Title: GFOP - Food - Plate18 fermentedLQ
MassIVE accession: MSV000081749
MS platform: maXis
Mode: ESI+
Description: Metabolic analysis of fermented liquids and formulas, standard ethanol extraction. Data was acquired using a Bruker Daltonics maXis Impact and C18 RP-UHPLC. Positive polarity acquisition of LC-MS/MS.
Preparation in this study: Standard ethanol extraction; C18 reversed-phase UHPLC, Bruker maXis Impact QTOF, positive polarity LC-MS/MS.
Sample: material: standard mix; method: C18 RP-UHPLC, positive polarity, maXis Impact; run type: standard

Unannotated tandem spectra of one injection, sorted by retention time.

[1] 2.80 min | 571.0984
301.0726:999 302.0739:135 293.0123:121 303.0711:39 226.0280:27 319.0809:21 311.0271:16 294.0212:15 331.2133:15 295.0098:13 279.0913:11

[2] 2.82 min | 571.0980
301.0730:999 293.0138:169 302.0733:153 303.0717:45 311.0263:26 226.0228:23 295.0086:20 319.0811:19 294.0167:17 304.0706:10

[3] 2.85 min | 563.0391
293.0135:999 294.0172:127 311.0226:125 156.0123:69 271.0327:68 295.0100:65 363.0083:51 301.0717:40 345.0010:34

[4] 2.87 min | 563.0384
293.0139:999 311.0245:125 295.0083:116 294.0160:100 363.0110:50 271.0312:49

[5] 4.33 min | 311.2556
156.0767:999 156.0115:377 108.0445:300 245.1041:142 218.0235:85 173.0593:84 154.0604:83 155.0698:81 157.0796:72 230.0807:58 92.0505:38 157.0118:32 110.0595:31 141.0523:29

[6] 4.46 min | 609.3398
609.3401:999 607.3192:40 347.1921:26

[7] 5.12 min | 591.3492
278.1907:999 279.1928:208 233.1331:117 234.1355:36 280.1971:25 117.0694:18 331.2156:15 191.0881:12 91.0552:11 105.0696:11

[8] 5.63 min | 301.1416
268.0971:999 269.1013:224 286.1064:145 212.1083:85 184.1113:74 287.1098:61 270.0990:23 213.1101:18

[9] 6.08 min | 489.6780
342.1176:999 328.1021:467 314.0864:224 268.0969:220 333.1142:211 343.1204:110 319.0988:73 489.6779:66 388.1079:65 334.1002:46 329.1051:45 269.0998:41 286.1077:34 378.0869:28

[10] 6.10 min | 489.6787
342.1179:999 328.1016:531 268.0966:319 314.0869:244 333.1139:197 343.1213:101 388.1076:93 319.0994:76 286.1066:62 334.1001:59 489.6773:52 329.1043:48 269.1018:47 378.0841:35

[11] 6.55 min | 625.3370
622.0286:999 623.0303:271 540.0065:133 625.3359:133 477.9910:50 558.0170:48 475.9926:29 393.9695:29 331.9560:24 413.9772:19 415.9738:19 541.0093:18 621.9266:18 455.9896:17

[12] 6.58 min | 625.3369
622.0284:999 623.0315:263 625.3353:183 540.0049:133 558.0165:52 477.9899:51 393.9710:38 541.0054:31 475.9965:30 455.9855:25 413.9774:23 351.9604:23 433.2211:22 415.9727:21

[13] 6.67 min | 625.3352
622.0294:999 623.0326:280 540.0069:125 477.9879:48 558.0179:39 475.9956:28 541.0077:27 455.9881:27 393.9710:24 415.9716:21 413.9795:19 625.3378:17 331.9544:16 307.2631:16

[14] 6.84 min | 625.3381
622.0294:999 623.0328:257 540.0059:117 625.3369:97 477.9908:43 393.9726:35 558.0144:31 475.9959:31 455.9889:26 541.0079:25 413.9757:25 415.9725:18 331.9549:14

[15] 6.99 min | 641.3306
641.3284:999 608.3264:429 624.3255:209 373.2001:200 609.3317:199 307.2642:148 329.1768:138 581.3126:122 432.2209:118 623.3220:112 566.2802:92 171.0172:89 610.3413:85 639.3884:77

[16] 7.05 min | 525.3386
525.3401:999 523.3207:138 522.5977:133 523.6112:84 331.2126:56 479.3080:53 184.0739:51

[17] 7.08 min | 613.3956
613.3899:999 610.3491:153 611.3538:121 319.2234:119 321.2436:89 337.2365:60 307.2663:50

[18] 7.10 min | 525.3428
525.3400:999 184.0738:111 522.6035:86 523.3320:79 523.2946:60 331.2212:52 477.2850:46

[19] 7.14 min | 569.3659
569.3641:999 567.3434:107 95.0882:34

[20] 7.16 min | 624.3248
622.0293:999 540.0067:105 624.3238:62 477.9904:40 558.0167:35 475.9936:24 393.9705:19 413.9762:16 455.9890:14 415.9720:14 541.0079:11

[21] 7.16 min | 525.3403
525.3383:999 522.5980:95 523.2963:70 184.0721:60 307.2653:39

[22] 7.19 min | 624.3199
622.0287:999 540.0066:109 477.9886:39 558.0176:34 475.9940:24 455.9861:22 393.9700:19 624.3209:15 415.9731:15 413.9777:14 331.9550:12 541.0110:12

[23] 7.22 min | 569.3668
569.3661:999 567.3380:64 307.2556:43 313.2784:27 309.2675:24

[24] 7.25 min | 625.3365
622.0290:999 623.0322:270 540.0059:129 625.3335:114 477.9922:56 558.0161:43 393.9727:35 569.2712:29 475.9944:28 541.0104:24 413.9762:23 455.9887:23 623.3192:20 415.9721:19

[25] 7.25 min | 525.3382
525.3391:999 184.0732:196 523.3234:92 522.5987:89 104.1058:52 523.5953:31

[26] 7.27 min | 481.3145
481.3120:999 479.2994:113 425.2261:61 433.2507:59 435.3096:53

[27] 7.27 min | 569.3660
569.3661:999 567.3568:67 307.2686:30 567.8240:22 567.5032:20 313.2650:19 263.2400:18 523.3622:18

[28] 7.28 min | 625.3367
622.0294:999 623.0332:257 540.0072:134 477.9893:55 558.0179:54 475.9941:43 623.3195:37 541.0096:30 393.9695:28 413.9767:25 625.3378:24 415.9732:24 455.9884:20 559.0217:15

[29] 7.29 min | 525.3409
525.3406:999 184.0737:772 104.1075:146 523.3121:69 522.6006:65 185.0746:60 523.5870:37 506.3680:34 342.3177:28 479.2998:28 86.0985:27

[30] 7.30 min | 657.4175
657.4189:999 307.2630:75 655.4087:48 365.1358:34 308.2666:31 341.2321:21 654.4133:19

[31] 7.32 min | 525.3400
525.3389:999 184.0744:418 104.1077:109 522.6001:98 523.3245:90 523.6044:83 341.3059:35 125.0007:34 337.2349:29

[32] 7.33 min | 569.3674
569.3665:999 567.3488:64 313.2745:28 317.2542:19 319.2214:17 323.2642:16

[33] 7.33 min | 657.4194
657.4188:999 655.4035:52 307.2641:35 329.1995:26 308.2711:23

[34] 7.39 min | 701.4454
701.4447:999 699.4366:104 308.2658:40 307.2542:32 133.0802:23 425.2240:21 319.2159:19

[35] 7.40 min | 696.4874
307.2634:999 308.2649:196 73.0289:51 425.2144:37 245.2271:30 381.2419:29 693.4453:29 633.4503:26 133.0812:26 323.2484:26 199.1315:25 311.2924:25 309.2736:25 371.2139:24

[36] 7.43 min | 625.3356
622.0295:999 623.0319:268 625.3359:249 540.0068:112 607.3254:79 477.9881:44 558.0168:40 623.3212:30 393.9715:29 475.9945:27 455.9885:26 608.3281:24 541.0098:23 413.9766:22

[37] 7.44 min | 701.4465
701.4453:999 307.2636:122 699.4291:82 425.2122:63 133.0866:48 283.2618:24 699.3881:24 308.2690:24

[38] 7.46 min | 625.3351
622.0289:999 623.0320:272 540.0069:100 625.3337:92 558.0167:48 477.9881:42 607.3232:29 475.9943:29 393.9682:23 623.3226:23 455.9890:20 541.0095:20 413.9773:15 331.9527:14

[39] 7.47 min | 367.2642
324.3255:999 325.3316:135 359.2443:107

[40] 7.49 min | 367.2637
324.3262:999 367.2609:180 285.0147:130 119.0858:128

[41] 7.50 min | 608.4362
307.2638:999 308.2670:284 323.2539:88 605.4350:79 305.2431:66 606.4306:61 309.2724:58 325.2736:56 195.1218:51 279.2265:47 184.0674:45 263.2352:42 109.1009:41 133.0910:40

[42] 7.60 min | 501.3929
501.3898:999 317.0815:377 213.0544:364 307.2632:107 499.3680:48

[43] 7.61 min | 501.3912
501.3910:999 317.0801:356 213.0545:265 307.2631:78 223.1167:55 171.0155:49 499.3724:47 499.3348:43

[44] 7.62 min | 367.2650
324.3278:999 325.3346:126 331.2116:60 324.2751:49

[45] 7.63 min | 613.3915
613.3923:999 611.3752:317 610.3377:140 305.2483:109 319.2204:85 321.2429:70 307.2617:64 283.2692:45

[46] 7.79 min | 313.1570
177.1276:999 207.0546:583 161.0942:470 163.0270:324 189.0417:268 225.0645:236 161.0565:216 208.0640:187

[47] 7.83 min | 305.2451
171.0145:999 155.0179:342 153.0039:219 137.0081:161 305.2456:155 172.0143:105 121.0133:72 223.1197:63 139.0238:55 239.1124:50 156.9975:48 173.0106:42

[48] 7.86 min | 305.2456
171.0139:999 155.0186:332 153.0026:213 137.0073:120 189.0229:84 305.2487:69 172.0138:69 121.0125:62 223.1196:58 239.1126:57 156.9982:56 139.0248:48 156.0181:38 172.9945:20

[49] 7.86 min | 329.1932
171.0147:999 155.0196:459 153.0041:232 137.0078:177 172.0130:117 239.1127:86 223.1173:78 173.0100:71 113.0263:56 121.0108:53 156.0140:46 327.3532:41 95.0169:34 139.0083:34

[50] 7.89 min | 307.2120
171.0133:999 155.0189:330 153.0033:244 137.0092:173 172.0145:138 157.0007:60 121.0118:52 139.0258:43 156.0192:40 173.0097:39 172.9965:32 223.1190:31 305.2434:30 138.0107:30

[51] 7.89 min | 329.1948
171.0138:999 155.0202:414 137.0061:249 153.0045:203 95.0160:128 172.0139:106 327.2693:99 117.0363:96 223.1179:86 156.0190:70 173.0140:58 327.3787:57 121.0136:55 189.0273:51

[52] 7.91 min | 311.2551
173.0105:999 311.2567:633 172.0159:613 309.3342:458 149.0615:397

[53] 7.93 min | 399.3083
399.3085:999 129.0187:110 139.0020:41

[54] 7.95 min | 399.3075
399.3089:999 129.0181:149 109.1005:45

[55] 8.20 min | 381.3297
381.3294:999 129.0488:321 145.0421:219 363.3195:198 324.3300:86 365.3034:83 131.0421:49

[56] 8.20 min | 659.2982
659.2953:999 623.3208:593 624.3240:185 657.4213:146 307.2621:134 657.2820:96 309.2788:95 374.3068:90 133.0822:73 621.3058:72 323.2611:63 657.3323:62 308.2635:59 595.3371:57

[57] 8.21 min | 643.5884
171.0141:999 391.3033:381 641.3916:349 155.0189:233 153.0046:167 643.5908:160 307.2612:141 392.3057:140 173.0085:94 407.3056:87 317.2084:64 172.0165:60 283.2635:57 156.0237:57

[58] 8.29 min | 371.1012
368.4243:999 369.4294:519 324.3261:512 285.0122:193 325.3300:136 299.0634:111 369.3872:102 369.3058:81 300.0593:67 283.0300:62 368.3512:62 268.9772:51 73.0472:50 303.0100:49

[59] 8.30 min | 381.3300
381.3297:999 129.0478:406 145.0422:201 363.3185:160 365.3021:68 131.0264:52 364.3204:52 130.0490:48 347.2864:46 113.0170:36 366.3002:21 146.0437:18 127.0325:14 111.0370:12

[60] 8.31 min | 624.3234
622.0288:999 540.0052:103 477.9903:41 558.0160:36 624.3214:25 475.9960:23 393.9688:21 455.9870:19 415.9744:15 413.9769:11 541.0112:11 331.9549:11

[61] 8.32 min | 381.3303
381.3303:999 129.0478:404 145.0425:234 363.3188:147 365.2989:57 364.3209:56 131.0266:51 130.0485:43 113.0166:34 347.2857:30 111.0381:26 146.0430:26 366.3010:17 127.0313:13

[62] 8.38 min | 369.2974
369.2984:999 324.3270:608 325.3291:130 147.1163:81 161.1350:54

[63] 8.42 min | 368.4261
368.4266:999 324.3268:323 325.3324:59 109.1008:30

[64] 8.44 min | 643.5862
171.0138:999 391.3055:639 155.0181:372 643.5826:271 392.3103:247 283.2643:223 153.0039:190 172.0143:114 307.2580:107 173.0116:91 640.5577:88 393.2980:80 137.0091:79 407.3024:73

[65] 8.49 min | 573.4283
573.4282:999 570.5375:137 113.0701:79 153.0662:70 571.3923:58 311.2953:51 305.2467:42 265.1152:42 571.5297:41 307.1303:41 571.4456:25 283.2580:23 555.4277:21

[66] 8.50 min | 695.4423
695.4354:999 693.4609:383 693.4203:237 307.2611:187 568.2557:147 283.2651:126 567.2526:109 507.3282:100 309.2794:97 692.4404:77 308.2684:60 311.2926:56 133.0874:51 153.1256:51

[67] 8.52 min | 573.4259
573.4264:999 570.5376:72 153.0654:58 113.0714:53 265.1172:50 283.2626:29 571.3809:28 311.2874:26 571.5306:24 305.2411:19 179.0688:16 313.2751:16

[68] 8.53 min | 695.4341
695.4370:999 693.4460:219 507.3319:127 307.2628:105 551.3481:100 309.2778:74 692.4093:66 413.2627:58 95.0857:52

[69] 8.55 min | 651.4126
651.4083:999 649.4213:345 309.2812:217 507.3302:173 463.3016:162 648.4232:108 307.2598:103 283.2627:98 308.2667:97 649.4929:70 119.0885:64 323.2533:64 319.2222:60 648.3751:57

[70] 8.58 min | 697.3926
695.4365:999 581.3103:360 624.3231:336 432.2130:267 697.3929:240 197.0814:216 507.3299:212 609.3033:199 307.2620:182 373.1982:141 311.2933:132 464.1997:122 309.2777:121 608.3295:121

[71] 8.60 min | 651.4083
651.4059:999 649.4221:225 463.3017:164 507.3294:156 648.4167:137 307.2596:129 309.2732:77 323.2567:77 493.3232:72 283.2603:65 648.9121:64 464.3061:63 133.0861:59 311.2900:53

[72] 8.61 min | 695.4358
695.4374:999 693.4615:189 309.2811:140 693.4225:131 307.2618:106 692.4791:89 432.2169:68 507.3334:66 551.3541:65 279.2364:55 308.2689:53 147.1151:52 283.2628:51 311.2986:51

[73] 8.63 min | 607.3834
607.3832:999 605.4023:243 305.2449:205 463.3027:184 419.2749:138 309.2733:129 283.2646:82 165.1267:80 604.3855:68 435.3092:63 306.2513:61 211.0942:50 469.3094:48 307.2638:44

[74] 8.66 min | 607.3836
607.3818:999 305.2465:303 605.4085:277 463.3037:200 419.2744:177 307.2602:169 283.2644:141 420.2836:123 605.5042:97 469.3153:86 306.2384:68 453.3161:65 604.3820:64 309.2883:62

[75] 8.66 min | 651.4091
651.4074:999 649.4229:348 507.3304:180 508.3343:149 307.2615:136 133.0859:103 309.2704:99 323.2521:89 463.2994:89 283.2592:75 648.4269:72 497.3496:65 479.3362:59

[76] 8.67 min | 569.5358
569.5338:999 567.3701:159 317.2528:100 311.2918:85 566.4180:64 113.0757:60 307.2628:58 109.1010:53 121.1018:53

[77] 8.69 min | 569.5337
569.5327:999 567.3588:166 113.0711:110 313.2758:100 283.2607:97 307.2568:85 317.2485:84 135.1173:71 566.4181:67 567.5161:61 153.0673:59 265.1256:55 311.2991:51

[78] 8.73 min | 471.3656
471.3669:999 333.2025:151 469.3223:71 334.2099:62 171.0145:53 153.0023:49 173.1148:39 333.1054:38

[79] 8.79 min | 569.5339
569.5317:999 317.2516:68 313.2915:50 131.0884:44 307.2640:41 567.4070:35 566.4054:32 567.3824:28 117.0351:27 283.2639:26 331.3019:22 133.0870:20 147.0827:20 567.5319:17

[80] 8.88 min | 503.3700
503.3725:999 337.2357:427 501.3605:283 309.2821:161 221.1137:110 313.2744:78 391.2419:78 97.1012:68 335.2185:67 363.2215:67 339.2285:65 338.2292:59 340.2234:51 363.2610:50

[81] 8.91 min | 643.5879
171.0146:999 391.3065:453 155.0182:292 643.5871:290 153.0035:175 641.4243:154 137.0083:136 392.3098:135 307.2647:108 173.0096:72 172.0137:68 139.0267:45 121.0108:40 283.2607:34

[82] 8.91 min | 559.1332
559.1315:999 357.0669:207 301.0609:154 225.0564:138 299.0612:122 287.0075:106 223.0632:102 224.0645:95 285.0097:89 300.0609:83 356.0716:81 226.0440:70 227.0431:70 358.0672:63

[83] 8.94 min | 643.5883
171.0137:999 391.3056:512 155.0193:442 643.5878:325 641.4182:261 392.3077:240 153.0037:193 307.2627:113 137.0088:110 173.0132:85 393.3083:66 139.0235:60 407.2990:56 283.2661:55

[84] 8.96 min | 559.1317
559.1307:999 357.0675:206 301.0573:155 223.0645:143 225.0570:126 356.0723:88 299.0637:82 287.0074:82 300.0622:80 224.0632:79 227.0407:78 285.0099:75 358.0676:62 355.0719:62

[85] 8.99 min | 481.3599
481.3554:999 479.3298:136 109.1013:86 479.2966:73 137.0969:59 479.4409:55 191.1831:53

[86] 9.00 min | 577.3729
577.3732:999 419.2788:316 575.4273:235 420.2807:119 409.2856:72 307.2662:66 181.0829:59 283.2708:58 309.2826:54 183.1373:53 574.4347:51 121.1011:45 574.5209:43 209.1362:42

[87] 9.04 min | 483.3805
483.3810:999 481.3608:207 309.2814:25 123.1164:23 109.0988:23

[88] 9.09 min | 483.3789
483.3824:999 481.3682:265 167.1402:47 309.2841:39 480.3971:30

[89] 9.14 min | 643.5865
171.0136:999 641.4266:675 391.3065:554 155.0187:441 643.5867:396 153.0038:227 392.3090:165 137.0075:131 172.0141:124 307.2622:102 393.3090:72 173.0136:69 121.0145:54 189.0230:50

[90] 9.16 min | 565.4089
565.4079:999 283.2619:454 563.3902:137 284.2664:77 562.4152:58 495.3228:49 313.2746:46 563.4951:46 311.2943:42 173.1366:34 282.2719:34 131.0863:32 549.4265:31 314.2993:31

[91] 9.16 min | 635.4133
635.4128:999 309.2788:699 633.4350:394 463.3022:286 632.4771:274 632.4103:106 283.2659:104 497.3435:100 310.2827:100 307.2627:77 464.3116:70 311.2920:64 477.3237:60 419.2793:45
